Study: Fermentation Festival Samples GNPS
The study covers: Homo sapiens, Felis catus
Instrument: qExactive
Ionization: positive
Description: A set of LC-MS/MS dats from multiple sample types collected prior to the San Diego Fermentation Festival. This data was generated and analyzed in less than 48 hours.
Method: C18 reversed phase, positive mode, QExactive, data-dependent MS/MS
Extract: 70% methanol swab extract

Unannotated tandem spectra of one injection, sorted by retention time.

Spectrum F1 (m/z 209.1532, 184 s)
107.0857 | 45
109.0651 | 25
109.1014 | 82
111.0807 | 33
121.1012 | 29
127.0753 | 33
133.1011 | 62
135.1168 | 43
145.1011 | 34
151.1116 | 38
153.0909 | 100
163.1116 | 30
173.1321 | 31
209.1536 | 34

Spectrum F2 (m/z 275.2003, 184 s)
107.0858 | 44
109.1014 | 37
119.0856 | 52
123.0805 | 53
125.0961 | 32
133.1012 | 43
135.0805 | 74
135.1166 | 46
147.1167 | 62
149.0960 | 100
159.1165 | 33
189.1275 | 36
199.1481 | 36
275.2003 | 64

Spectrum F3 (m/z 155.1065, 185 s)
101.0600 | 6
109.0650 | 6
109.1015 | 100
111.0806 | 3
113.0598 | 12
113.9639 | 27
119.0858 | 24
127.1119 | 17
131.9742 | 4
137.0960 | 42
155.1065 | 33

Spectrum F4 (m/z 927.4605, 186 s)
101.0712 | 4
136.0755 | 5
230.1284 | 6
231.1124 | 8
233.1281 | 25
248.1390 | 15
258.1232 | 11
261.1228 | 9
276.1339 | 14
279.1334 | 100
371.2076 | 8
372.1911 | 8
389.2199 | 15
442.1967 | 5

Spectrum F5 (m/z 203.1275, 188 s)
107.0859 | 6
111.1171 | 11
119.0856 | 3
121.1013 | 75
131.0857 | 6
138.9855 | 3
139.1116 | 100
149.0961 | 8
161.1325 | 3
167.1061 | 4
185.1165 | 7
203.1272 | 38

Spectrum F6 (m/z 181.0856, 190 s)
107.0494 | 11
107.0858 | 28
121.0649 | 25
121.1013 | 40
123.0806 | 13
125.0598 | 11
126.0621 | 9
135.0803 | 100
135.1166 | 29
139.9820 | 22
145.1011 | 10
163.0752 | 66
163.1117 | 32
181.0857 | 58

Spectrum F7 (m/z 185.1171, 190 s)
101.0602 | 4
107.0858 | 15
111.0808 | 3
111.1169 | 13
121.1013 | 100
131.0856 | 7
139.1116 | 48
149.0962 | 9
167.1067 | 6
185.1157 | 8

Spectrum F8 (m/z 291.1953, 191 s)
105.0702 | 29
109.0650 | 33
109.1015 | 29
119.0856 | 36
133.1011 | 38
135.0804 | 52
137.0961 | 43
145.1011 | 42
147.1167 | 100
163.1112 | 31
173.1326 | 27
215.1430 | 43
273.1848 | 51
291.1941 | 52

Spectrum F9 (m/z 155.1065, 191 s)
101.0600 | 10
107.0856 | 4
109.0650 | 5
109.1014 | 100
111.0809 | 3
113.0598 | 18
113.9638 | 16
119.0856 | 31
127.1117 | 26
137.0959 | 33
155.1065 | 28

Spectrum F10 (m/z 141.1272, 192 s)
116.9663 | 5
117.9661 | 18
123.0806 | 4
123.1170 | 9
141.1272 | 100

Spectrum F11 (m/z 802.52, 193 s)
110.0715 | 46
178.1339 | 10
183.1490 | 62
211.1438 | 100
223.1550 | 60
229.1544 | 20
245.1855 | 15
251.1499 | 96
308.1966 | 12
324.2281 | 8
342.2381 | 97
364.2335 | 11
461.2862 | 12
552.3733 | 7

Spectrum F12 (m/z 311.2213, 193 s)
105.0702 | 49
107.0858 | 92
119.0856 | 44
123.0805 | 69
125.0961 | 100
127.1118 | 90
133.1011 | 50
147.1167 | 54
155.1066 | 59
165.1273 | 58
175.1479 | 67
189.1273 | 65
193.1588 | 57
275.2001 | 61

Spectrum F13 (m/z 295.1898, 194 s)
121.1012 | 12
125.0598 | 25
127.1118 | 27
155.1063 | 10
163.1116 | 16
181.1221 | 17
191.1064 | 23
209.1170 | 100
211.0750 | 10
237.0905 | 12
259.1688 | 8
277.1208 | 9
277.1788 | 8
295.1879 | 14

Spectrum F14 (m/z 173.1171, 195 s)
101.0601 | 8
109.0647 | 4
109.1014 | 64
113.0599 | 13
119.0856 | 35
122.0193 | 5
127.1116 | 11
131.0854 | 10
132.0040 | 3
137.0959 | 49
145.1011 | 4
150.0140 | 12
155.1065 | 100

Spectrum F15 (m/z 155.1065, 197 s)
101.0600 | 8
109.0647 | 3
109.1015 | 100
111.0805 | 3
113.0600 | 15
113.9637 | 11
119.0857 | 31
127.1118 | 24
137.0959 | 26
155.1065 | 31

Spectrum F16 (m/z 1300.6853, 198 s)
136.0758 | 4
155.0815 | 15
183.1487 | 35
201.1235 | 22
217.1328 | 17
230.1131 | 46
245.1288 | 10
252.1338 | 25
300.1908 | 13
337.2229 | 100
365.2179 | 73
462.2683 | 5
577.2972 | 6
594.3248 | 44

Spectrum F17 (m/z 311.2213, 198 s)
105.0702 | 51
107.0858 | 95
109.1014 | 43
123.0805 | 40
125.0962 | 71
127.1118 | 87
155.1065 | 52
165.1272 | 37
175.1480 | 80
189.1272 | 56
193.1585 | 100
211.1689 | 41
275.2001 | 34
293.2103 | 35

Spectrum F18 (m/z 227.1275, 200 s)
107.0858 | 42
109.1014 | 70
121.1012 | 34
123.0805 | 80
125.0962 | 39
133.1011 | 30
135.1168 | 64
145.1011 | 36
149.1326 | 27
151.1117 | 57
163.1116 | 100
173.1326 | 28
209.1532 | 53
227.1274 | 92

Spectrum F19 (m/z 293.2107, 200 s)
105.0702 | 44
107.0858 | 90
119.0856 | 33
123.0806 | 70
125.0962 | 72
127.1117 | 100
133.1012 | 37
149.0960 | 46
151.1116 | 32
155.1066 | 38
175.1481 | 54
189.1271 | 61
193.1585 | 52
275.1998 | 41

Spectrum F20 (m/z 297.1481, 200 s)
105.0703 | 7
107.0494 | 44
107.0858 | 3
109.0652 | 5
111.0807 | 10
123.0807 | 5
125.0963 | 3
133.0648 | 100
191.1066 | 4
237.0914 | 3

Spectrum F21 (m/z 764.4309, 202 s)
439.1949 | 4
463.2882 | 5
506.2732 | 9
533.2850 | 3
534.2684 | 3
552.2786 | 27
619.3571 | 21
647.3521 | 4
665.3623 | 79
764.4305 | 100

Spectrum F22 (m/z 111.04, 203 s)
102.6773 | 100
109.3489 | 91

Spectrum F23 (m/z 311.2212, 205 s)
105.0702 | 24
107.0857 | 50
109.1014 | 25
123.0806 | 29
125.0961 | 100
127.1117 | 46
151.1116 | 19
155.1065 | 26
165.1273 | 18
175.1480 | 36
189.1272 | 33
193.1584 | 40
275.1999 | 21
293.2107 | 17

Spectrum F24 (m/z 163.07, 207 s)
105.0338 | 100
139.9820 | 19

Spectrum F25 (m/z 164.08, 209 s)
105.0338 | 45
106.0371 | 100
140.9818 | 4
164.0787 | 54

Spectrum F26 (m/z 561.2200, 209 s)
104.0528 | 33
120.0810 | 43
129.1024 | 45
150.0583 | 52
169.1332 | 32
197.0120 | 31
197.1288 | 53
199.1073 | 32
217.1336 | 35
227.1023 | 55
245.1282 | 35
295.0854 | 57
296.1961 | 37
323.0800 | 100

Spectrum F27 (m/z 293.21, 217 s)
105.0700 | 27
107.0858 | 44
119.0856 | 34
121.1013 | 23
133.1010 | 37
145.1010 | 22
147.1165 | 33
149.0959 | 27
151.1116 | 20
159.1168 | 21
163.1116 | 24
239.1789 | 20
257.1891 | 23
275.2000 | 100

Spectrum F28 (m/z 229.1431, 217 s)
109.1014 | 100
111.0806 | 5
119.0856 | 8
137.0960 | 6
155.1065 | 13
173.1170 | 24
229.1429 | 33

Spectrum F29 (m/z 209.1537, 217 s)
107.0858 | 20
109.1014 | 16
121.0649 | 14
123.0805 | 100
131.0853 | 13
133.1011 | 45
135.0803 | 16
149.0597 | 23
149.1323 | 23
151.1115 | 67
153.0908 | 22
173.1323 | 22
191.1429 | 17
209.1532 | 21

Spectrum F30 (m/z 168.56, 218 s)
105.0337 | 100
106.0373 | 4
112.9912 | 7
115.0068 | 5
131.0016 | 7
133.0171 | 8

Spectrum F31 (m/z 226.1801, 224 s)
107.0857 | 21
111.0807 | 9
121.1014 | 15
124.1122 | 7
138.1274 | 7
163.1479 | 50
173.1321 | 13
176.0956 | 9
180.1745 | 100
181.1587 | 17
185.1015 | 17
194.1067 | 8
198.1850 | 11
226.1796 | 81

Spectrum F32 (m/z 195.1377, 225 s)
105.0702 | 17
107.0858 | 57
111.0805 | 14
117.0700 | 35
121.0649 | 14
121.1013 | 28
131.0855 | 33
133.1011 | 91
135.1167 | 100
149.1323 | 75
151.1116 | 14
159.1166 | 66
177.1272 | 46
195.1377 | 96

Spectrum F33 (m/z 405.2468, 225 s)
107.0858 | 21
125.0961 | 100
135.0804 | 8
143.1066 | 16
153.0908 | 10
171.1014 | 24
189.1119 | 99
199.1327 | 4
217.1432 | 45
227.1274 | 43
245.1380 | 47
277.1806 | 4
369.2271 | 16
387.2379 | 28

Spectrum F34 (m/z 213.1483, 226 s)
105.0702 | 13
107.0858 | 61
111.0807 | 20
117.0700 | 24
121.1013 | 42
123.1169 | 16
131.0857 | 28
133.1012 | 54
135.0804 | 8
135.1168 | 52
149.1324 | 100
159.1167 | 50
177.1272 | 20
195.1379 | 16

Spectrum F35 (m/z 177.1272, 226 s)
105.0701 | 7
107.0858 | 8
117.0700 | 10
119.0855 | 3
121.1013 | 6
131.0854 | 11
133.1011 | 20
135.0804 | 4
135.1167 | 7
149.0233 | 5
149.0959 | 2
149.1324 | 16
159.1166 | 39
177.1272 | 100

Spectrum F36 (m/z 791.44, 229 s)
120.0808 | 18
166.0863 | 14
199.1075 | 47
217.1333 | 18
227.1023 | 100
245.1280 | 13
265.1541 | 12
326.1706 | 21
366.2507 | 8
383.2768 | 11
649.4167 | 8
677.4132 | 8
748.4850 | 15
776.4797 | 10

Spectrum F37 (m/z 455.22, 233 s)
125.0962 | 4
171.1012 | 2
189.1120 | 6
211.0937 | 39
245.1378 | 9
267.1198 | 33
409.2567 | 2
455.2233 | 100

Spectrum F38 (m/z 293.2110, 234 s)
105.0700 | 47
107.0858 | 67
109.1013 | 53
119.0856 | 49
123.0805 | 52
127.1117 | 60
133.1010 | 48
137.0958 | 45
147.1166 | 59
149.0961 | 63
151.1118 | 57
159.1169 | 49
275.1995 | 100
293.2105 | 93

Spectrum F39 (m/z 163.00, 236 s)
105.0337 | 15
116.9663 | 28
139.9820 | 100

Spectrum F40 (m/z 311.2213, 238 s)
107.0857 | 24
109.1014 | 36
119.0856 | 17
125.0960 | 30
133.1010 | 17
137.0958 | 17
139.1116 | 44
149.0959 | 16
151.1116 | 36
155.1064 | 24
163.1114 | 37
177.1272 | 20
275.2000 | 45
293.2104 | 100

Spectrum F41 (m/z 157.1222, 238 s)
101.0601 | 4
111.0805 | 4
111.1169 | 18
121.1013 | 72
139.0754 | 3
139.1116 | 100
157.1221 | 43

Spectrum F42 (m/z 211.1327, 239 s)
105.0701 | 28
111.0443 | 16
111.0806 | 19
119.0856 | 34
121.1012 | 16
129.0699 | 22
131.0854 | 25
133.1011 | 35
147.1165 | 38
149.0959 | 20
157.1010 | 45
175.1116 | 50
193.1221 | 100
211.1326 | 44

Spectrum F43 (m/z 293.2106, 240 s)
107.0858 | 13
109.1014 | 10
119.0857 | 8
133.1011 | 8
137.0959 | 9
145.1009 | 9
149.0960 | 12
151.1116 | 53
163.1116 | 19
165.1273 | 11
177.1272 | 13
223.1324 | 15
275.2003 | 21
293.2104 | 100

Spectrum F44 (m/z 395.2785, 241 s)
107.0857 | 44
109.1014 | 32
125.0962 | 100
127.1118 | 83
133.1010 | 32
151.1117 | 30
155.1064 | 62
165.1273 | 53
189.1271 | 42
191.1429 | 29
193.1584 | 46
207.1373 | 28
209.1534 | 40
221.1530 | 39

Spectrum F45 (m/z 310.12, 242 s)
100.0219 | 37
116.0166 | 34
118.0322 | 38
166.9561 | 100

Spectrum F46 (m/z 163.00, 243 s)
105.0337 | 14
116.9663 | 26
139.9820 | 100

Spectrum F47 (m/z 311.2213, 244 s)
107.0858 | 23
109.1014 | 44
119.0856 | 21
125.0961 | 29
133.1011 | 24
137.0959 | 20
139.1116 | 55
149.0959 | 18
151.1116 | 49
155.1063 | 30
163.1114 | 35
177.1271 | 25
275.2000 | 51
293.2105 | 100

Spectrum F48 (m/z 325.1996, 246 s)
107.0857 | 32
109.1014 | 39
123.0806 | 30
133.1013 | 29
137.0959 | 36
153.0897 | 30
155.1062 | 25
163.1114 | 41
191.1067 | 27
261.1847 | 46
271.1683 | 30
289.1795 | 67
307.1897 | 62
325.1984 | 100

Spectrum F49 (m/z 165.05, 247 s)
109.1016 | 3
116.9663 | 6
118.9631 | 7
119.0855 | 4
121.0285 | 100
123.0804 | 4
139.9818 | 4
141.9783 | 52
147.0806 | 4
147.1166 | 4

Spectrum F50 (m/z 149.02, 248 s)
105.0337 | 100
107.0856 | 3
121.0285 | 9
149.0232 | 52

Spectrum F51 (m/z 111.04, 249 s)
111.0442 | 53
111.0807 | 100

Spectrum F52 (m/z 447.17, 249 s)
105.0338 | 17
125.0960 | 4
139.1116 | 3
149.0233 | 38
149.0596 | 100
189.1124 | 3
193.0856 | 7
203.1272 | 3
227.1269 | 4
241.1430 | 4

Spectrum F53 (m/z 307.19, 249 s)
105.0008 | 19
107.0857 | 23
109.0650 | 19
109.1015 | 18
121.0651 | 31
123.0808 | 21
125.0960 | 23
133.1010 | 21
135.0804 | 25
137.0958 | 26
159.0804 | 23
191.1063 | 18
289.1797 | 67
307.1877 | 100

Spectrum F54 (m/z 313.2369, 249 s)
107.0857 | 19
109.1014 | 23
125.0960 | 16
127.1117 | 16
135.1167 | 25
141.1272 | 100
151.1117 | 21
153.1273 | 14
161.1322 | 17
163.1113 | 28
169.1221 | 40
179.1427 | 15
277.2156 | 90
295.2264 | 72

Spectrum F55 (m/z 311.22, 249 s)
107.0857 | 36
109.1014 | 70
119.0856 | 32
121.1011 | 32
125.0962 | 42
133.1010 | 33
137.0960 | 29
139.1115 | 52
149.0958 | 31
151.1115 | 44
155.1066 | 38
257.1894 | 30
275.1999 | 100
293.2100 | 87

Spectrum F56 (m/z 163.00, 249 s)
105.0338 | 11
116.9663 | 26
139.9820 | 100

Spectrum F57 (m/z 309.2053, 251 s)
107.0857 | 20
119.0853 | 16
121.1012 | 16
123.0805 | 18
125.0962 | 19
145.1008 | 15
165.0909 | 17
193.1221 | 100
205.1220 | 30
223.1320 | 16
245.1893 | 17
273.1843 | 27
291.1945 | 58
309.2026 | 76

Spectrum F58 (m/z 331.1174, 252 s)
105.0338 | 18
121.0285 | 20
149.0596 | 98
165.0545 | 100

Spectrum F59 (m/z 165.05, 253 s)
111.0443 | 5
118.9632 | 4
121.0285 | 100
141.9783 | 27

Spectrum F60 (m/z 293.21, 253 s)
107.0858 | 26
119.0856 | 17
121.1013 | 15
123.0418 | 16
133.1011 | 17
145.1012 | 15
147.1170 | 18
149.0960 | 33
151.1116 | 28
163.1116 | 18
177.1271 | 15
257.1896 | 23
275.2001 | 100
293.2107 | 42

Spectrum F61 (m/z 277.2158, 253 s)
107.0858 | 35
109.1014 | 21
119.0856 | 17
121.1013 | 38
125.0960 | 21
133.1011 | 18
135.1167 | 45
137.0960 | 18
147.1167 | 19
149.1324 | 35
159.1166 | 14
177.1273 | 13
259.2051 | 20
277.2158 | 100

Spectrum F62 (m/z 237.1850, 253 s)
105.0703 | 23
107.0858 | 39
109.0652 | 47
109.1010 | 32
121.1011 | 38
125.0962 | 22
127.1118 | 54
133.1010 | 45
145.1012 | 36
151.1117 | 100
155.1064 | 27
201.1636 | 22
219.1739 | 22
237.1850 | 29

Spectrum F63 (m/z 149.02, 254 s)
105.0338 | 100
121.0285 | 7
149.0233 | 42

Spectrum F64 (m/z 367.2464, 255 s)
107.0494 | 23
107.0858 | 21
119.0856 | 22
133.1012 | 29
147.1167 | 18
151.1116 | 60
159.1167 | 30
161.0959 | 58
163.1117 | 33
177.1272 | 100
180.9898 | 18
229.1944 | 19
257.1898 | 26
275.2000 | 59

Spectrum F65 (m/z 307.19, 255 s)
107.0860 | 14
109.1014 | 10
119.0856 | 10
125.0963 | 10
135.0804 | 11
137.0960 | 9
163.0751 | 28
163.1117 | 13
191.1065 | 16
205.1221 | 100
261.1839 | 15
271.1696 | 13
289.1795 | 65
307.1880 | 75

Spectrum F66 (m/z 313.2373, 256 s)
107.0859 | 45
109.1013 | 46
111.0806 | 35
113.0962 | 43
119.0857 | 37
121.1013 | 59
125.0961 | 71
133.1012 | 40
135.1167 | 40
141.1273 | 41
147.1163 | 33
151.1116 | 26
277.2156 | 100
295.2258 | 48

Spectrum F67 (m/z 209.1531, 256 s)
107.0856 | 9
109.1014 | 6
121.0648 | 6
121.1015 | 7
123.0807 | 10
131.0855 | 6
133.1013 | 12
149.0598 | 8
149.1321 | 7
151.1115 | 10
153.0910 | 8
173.1324 | 6
191.1428 | 10
209.1533 | 100

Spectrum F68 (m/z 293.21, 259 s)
105.0700 | 19
107.0858 | 38
109.1014 | 18
119.0856 | 21
123.0806 | 18
125.0962 | 22
133.1011 | 20
137.0958 | 29
147.1166 | 22
149.0959 | 39
151.1117 | 43
163.1116 | 24
275.2001 | 100
293.2105 | 89

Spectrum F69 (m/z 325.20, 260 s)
107.0856 | 22
109.1017 | 19
123.0805 | 36
125.0962 | 19
137.0959 | 18
151.0754 | 26
151.1117 | 25
165.0906 | 26
191.1064 | 100
207.1022 | 18
209.1170 | 67
261.1846 | 33
289.1792 | 67
307.1896 | 25

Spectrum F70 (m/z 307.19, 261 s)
107.0857 | 12
111.0807 | 12
135.0803 | 11
157.0856 | 12
159.0803 | 15
177.0908 | 12
191.1064 | 100
205.1221 | 14
207.1014 | 22
243.1740 | 20
261.1847 | 26
271.1688 | 21
289.1793 | 67
307.1876 | 38

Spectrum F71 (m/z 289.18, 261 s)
107.0857 | 13
109.1015 | 13
119.0857 | 12
125.0959 | 17
135.0805 | 11
159.0804 | 26
161.0958 | 10
177.0907 | 9
191.1061 | 19
233.1527 | 10
243.1733 | 15
261.1850 | 10
271.1691 | 23
289.1793 | 100

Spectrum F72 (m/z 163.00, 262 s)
105.0338 | 18
116.9663 | 26
139.9820 | 100

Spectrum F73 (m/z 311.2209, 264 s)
107.0858 | 37
109.1014 | 50
121.1013 | 27
125.0962 | 60
127.1118 | 42
139.1116 | 40
149.0960 | 30
155.1064 | 40
163.1116 | 58
195.1378 | 25
209.1170 | 49
237.1119 | 34
275.2001 | 92
293.2105 | 100

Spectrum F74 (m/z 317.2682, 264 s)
107.0858 | 39
109.1013 | 70
111.1171 | 87
119.0856 | 49
121.1014 | 60
133.1010 | 40
135.1164 | 40
147.1170 | 56
149.1325 | 50
161.1323 | 60
163.1480 | 42
175.1484 | 47
245.2258 | 100
263.2365 | 61

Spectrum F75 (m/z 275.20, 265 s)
105.0703 | 21
107.0493 | 17
107.0858 | 15
109.1013 | 13
119.0856 | 20
131.0853 | 11
133.1011 | 23
145.1011 | 13
147.1167 | 23
149.0961 | 27
159.1166 | 11
173.1322 | 10
257.1893 | 13
275.2001 | 100

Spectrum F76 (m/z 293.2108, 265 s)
105.0702 | 29
107.0494 | 52
107.0858 | 56
109.1015 | 31
119.0856 | 40
121.1013 | 26
125.0962 | 35
133.1011 | 39
137.0960 | 26
147.1166 | 40
149.0960 | 90
163.1116 | 35
275.2002 | 100
293.2108 | 26

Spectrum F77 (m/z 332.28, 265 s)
107.0857 | 23
109.1015 | 59
113.0963 | 63
121.1012 | 23
123.1167 | 23
125.0961 | 23
133.1012 | 40
135.1167 | 35
139.1118 | 18
149.1320 | 18
153.1273 | 18
173.1172 | 23
261.2213 | 28
279.2314 | 100

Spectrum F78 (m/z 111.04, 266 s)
111.0444 | 42
111.0808 | 100
111.0919 | 17

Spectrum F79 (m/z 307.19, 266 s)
107.0858 | 20
123.0808 | 15
125.0960 | 21
135.0207 | 24
135.0805 | 25
163.0750 | 21
177.0907 | 29
191.1068 | 21
243.1740 | 63
245.0687 | 22
261.1845 | 24
271.1689 | 16
289.1797 | 64
307.1877 | 100

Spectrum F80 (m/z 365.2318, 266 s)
107.0858 | 37
109.1015 | 41
119.0853 | 30
121.1012 | 24
125.0963 | 24
137.0959 | 73
145.1012 | 26
163.1110 | 47
165.0907 | 47
179.1066 | 22
207.1381 | 69
273.1848 | 27
291.1940 | 53
365.2307 | 100

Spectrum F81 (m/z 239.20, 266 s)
105.0338 | 17
107.0856 | 14
109.1014 | 53
119.0856 | 13
121.1013 | 21
123.0805 | 24
123.1169 | 22
133.1012 | 21
137.1324 | 13
147.1170 | 18
163.0748 | 12
203.1791 | 35
211.2054 | 100
221.1895 | 14

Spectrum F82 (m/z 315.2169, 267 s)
107.0857 | 38
109.1014 | 68
113.0964 | 49
121.1013 | 100
123.1169 | 30
135.1167 | 52
139.1115 | 59
149.0599 | 43
149.1322 | 30
205.1944 | 47
233.1898 | 50
251.2007 | 57
261.2207 | 38
279.2315 | 45

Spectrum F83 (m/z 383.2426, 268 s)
107.0856 | 26
109.1015 | 79
119.0856 | 27
137.0960 | 71
145.1005 | 28
155.1061 | 23
163.1117 | 55
165.0909 | 41
189.1274 | 29
207.1379 | 95
245.1893 | 48
273.1845 | 32
291.1953 | 100
365.2325 | 25

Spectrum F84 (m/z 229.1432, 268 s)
109.1014 | 100
111.0806 | 4
113.0597 | 4
119.0857 | 9
137.0959 | 6
155.1064 | 13
173.1171 | 24
229.1429 | 41

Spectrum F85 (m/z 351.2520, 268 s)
105.0702 | 64
107.0858 | 72
109.1013 | 69
119.0856 | 76
121.1013 | 61
133.1012 | 73
135.1167 | 65
147.1166 | 80
149.1323 | 54
151.1116 | 61
161.1323 | 100
259.2053 | 84
277.2159 | 96
351.2529 | 65

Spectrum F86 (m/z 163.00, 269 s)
105.0338 | 49
116.9663 | 26
139.9820 | 100

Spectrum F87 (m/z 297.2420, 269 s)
107.0858 | 54
109.1014 | 89
111.0806 | 30
121.1013 | 100
123.1169 | 30
127.1118 | 58
135.1167 | 91
137.1325 | 26
149.1324 | 75
163.1117 | 25
233.2260 | 41
243.2107 | 37
261.2209 | 62
279.2312 | 51

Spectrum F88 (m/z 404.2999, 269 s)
107.0858 | 9
109.1014 | 52
119.0856 | 10
121.1012 | 9
125.0961 | 8
135.1168 | 8
149.1323 | 11
155.1065 | 24
161.1322 | 7
173.1172 | 34
227.1275 | 9
229.1432 | 100
269.1742 | 12
277.2160 | 16

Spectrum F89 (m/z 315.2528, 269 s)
107.0858 | 20
109.1014 | 48
121.1013 | 33
123.1170 | 30
135.1168 | 25
137.1324 | 13
139.1115 | 14
147.1169 | 16
149.0596 | 14
149.1323 | 16
161.1324 | 16
243.2108 | 19
261.2209 | 63
279.2314 | 100

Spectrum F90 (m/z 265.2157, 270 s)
107.0859 | 24
109.1014 | 73
121.1012 | 33
123.1169 | 98
131.0858 | 17
133.1013 | 14
135.1168 | 25
137.1326 | 28
147.1165 | 17
149.1323 | 29
159.1169 | 18
173.1320 | 30
247.2055 | 16
265.2158 | 100

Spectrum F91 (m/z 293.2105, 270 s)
107.0494 | 59
107.0858 | 44
121.1011 | 42
131.0856 | 39
133.1012 | 49
149.0962 | 37
151.1116 | 89
159.1167 | 48
161.0959 | 60
163.1116 | 100
177.1272 | 75
229.1951 | 46
275.2002 | 87
293.2099 | 84
